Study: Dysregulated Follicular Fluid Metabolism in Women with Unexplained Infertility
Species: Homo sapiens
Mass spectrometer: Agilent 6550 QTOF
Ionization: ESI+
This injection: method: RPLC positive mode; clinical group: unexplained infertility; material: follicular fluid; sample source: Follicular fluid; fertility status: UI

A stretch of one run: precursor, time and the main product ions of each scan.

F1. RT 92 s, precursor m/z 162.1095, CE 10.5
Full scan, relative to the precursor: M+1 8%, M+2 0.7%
strong (>30%): 162.1095
medium (5-30%): 102.0902 103.0368
weak (<5%): 103.0923 104.0421 114.0882 116.1022 117.0683 118.0842

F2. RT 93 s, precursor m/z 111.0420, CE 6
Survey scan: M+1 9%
strong (>30%): 111.0417
medium (5-30%): 111.0781
weak (<5%): 110.0588

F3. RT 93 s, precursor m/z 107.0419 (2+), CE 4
strong (>30%): 109.0725 109.0991

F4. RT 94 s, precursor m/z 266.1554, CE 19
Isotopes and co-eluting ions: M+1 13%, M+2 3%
strong (>30%): 104.1051 266.1553
medium (5-30%): 248.1464
weak (<5%): 107.0470 124.0360 129.0522 132.0992 136.0583 156.0436 189.0700

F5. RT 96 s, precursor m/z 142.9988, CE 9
strong (>30%): 103.0504 113.9616 126.0524 126.0875 126.1264
medium (5-30%): 101.0661 102.0091 118.0620 119.0703 126.1075

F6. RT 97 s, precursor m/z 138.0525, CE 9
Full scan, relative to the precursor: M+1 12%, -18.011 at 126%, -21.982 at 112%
strong (>30%): 120.0421 138.0528
medium (5-30%): 121.0440
weak (<5%): 109.0747 111.0363 112.0190 116.0534 122.0220 122.0570 125.0415

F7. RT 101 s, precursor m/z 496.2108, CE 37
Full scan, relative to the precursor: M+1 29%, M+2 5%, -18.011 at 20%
strong (>30%): 113.0567 181.0601 190.1053 213.0849 214.0907 229.1151 240.0668 241.0822 243.0964 299.1203

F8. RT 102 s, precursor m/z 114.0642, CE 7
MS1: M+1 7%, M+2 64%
strong (>30%): 113.1054 114.0634
medium (5-30%): 114.0884
weak (<5%): 113.9618 114.1070 114.1222

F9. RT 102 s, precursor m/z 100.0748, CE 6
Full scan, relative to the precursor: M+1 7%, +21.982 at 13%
strong (>30%): 100.0389 100.0778
medium (5-30%): 100.0210 100.1087

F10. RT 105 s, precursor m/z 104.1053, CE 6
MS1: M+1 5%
strong (>30%): 104.1052

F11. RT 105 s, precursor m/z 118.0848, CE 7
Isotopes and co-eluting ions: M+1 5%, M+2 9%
strong (>30%): 118.0843
weak (<5%): 103.0500

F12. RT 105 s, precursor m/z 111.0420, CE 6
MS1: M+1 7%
strong (>30%): 111.0416
medium (5-30%): 111.0794
weak (<5%): 110.0698

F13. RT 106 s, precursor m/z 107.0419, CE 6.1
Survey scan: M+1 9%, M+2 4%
strong (>30%): 106.1081 107.0474
medium (5-30%): 107.0236 107.0831 107.0938

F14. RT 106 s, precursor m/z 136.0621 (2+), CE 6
strong (>30%): 120.0420 136.0595 138.0520
medium (5-30%): 101.0161 107.0495 107.0817 116.9931 118.0464 120.0197 184.5694

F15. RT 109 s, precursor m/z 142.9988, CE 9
strong (>30%): 111.0400 114.9456 116.0533 125.0919 126.0918 127.0915

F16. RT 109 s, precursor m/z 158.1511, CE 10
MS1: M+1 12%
strong (>30%): 158.1506
medium (5-30%): 101.0138 114.9831 119.0257
weak (<5%): 100.0517 114.0886 116.9450 131.0661 141.9925 142.0610

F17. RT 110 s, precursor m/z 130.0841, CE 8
strong (>30%): 130.0844
medium (5-30%): 112.9679 113.9618 128.0487
weak (<5%): 111.9667 113.1083

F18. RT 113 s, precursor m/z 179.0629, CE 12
strong (>30%): 121.0216
medium (5-30%): 104.0067 119.0263 120.0295 124.0474 134.0580 138.0625
weak (<5%): 102.0154 120.9337 163.0715

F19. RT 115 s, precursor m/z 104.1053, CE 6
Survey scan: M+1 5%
strong (>30%): 104.1056
weak (<5%): 104.1449

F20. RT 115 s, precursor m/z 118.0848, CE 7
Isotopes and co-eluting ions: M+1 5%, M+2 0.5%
strong (>30%): 118.0846
weak (<5%): 118.1448

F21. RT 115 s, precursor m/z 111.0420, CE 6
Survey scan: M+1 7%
strong (>30%): 111.0415
medium (5-30%): 111.0784
weak (<5%): 110.0570

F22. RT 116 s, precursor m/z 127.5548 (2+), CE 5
strong (>30%): 100.9301 129.0647 130.0832 130.1557
medium (5-30%): 129.0954
weak (<5%): 129.9951

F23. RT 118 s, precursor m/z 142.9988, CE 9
strong (>30%): 100.0738 100.9531 103.9531 107.0813 115.0512 126.0875 131.9576
medium (5-30%): 142.9998

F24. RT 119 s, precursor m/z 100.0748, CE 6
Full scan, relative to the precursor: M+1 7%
strong (>30%): 100.0813

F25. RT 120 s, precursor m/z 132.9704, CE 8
strong (>30%): 102.0884 110.0586 114.9827 117.0494 131.0218
medium (5-30%): 101.0196 104.0559 107.0436 114.0136 115.0040

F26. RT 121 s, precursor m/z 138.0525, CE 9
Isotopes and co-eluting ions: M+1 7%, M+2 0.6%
strong (>30%): 138.0526
weak (<5%): 120.0409

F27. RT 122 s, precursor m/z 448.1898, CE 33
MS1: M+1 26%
strong (>30%): 107.0469 269.1110
medium (5-30%): 108.0505 122.0653 137.0552 143.0464 145.0619 174.0709 175.0714 270.1170

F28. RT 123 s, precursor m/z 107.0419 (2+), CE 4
strong (>30%): 109.0746
medium (5-30%): 108.6456

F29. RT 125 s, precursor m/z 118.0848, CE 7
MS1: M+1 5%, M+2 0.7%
strong (>30%): 118.0842

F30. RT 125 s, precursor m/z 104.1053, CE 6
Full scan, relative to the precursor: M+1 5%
strong (>30%): 104.1049
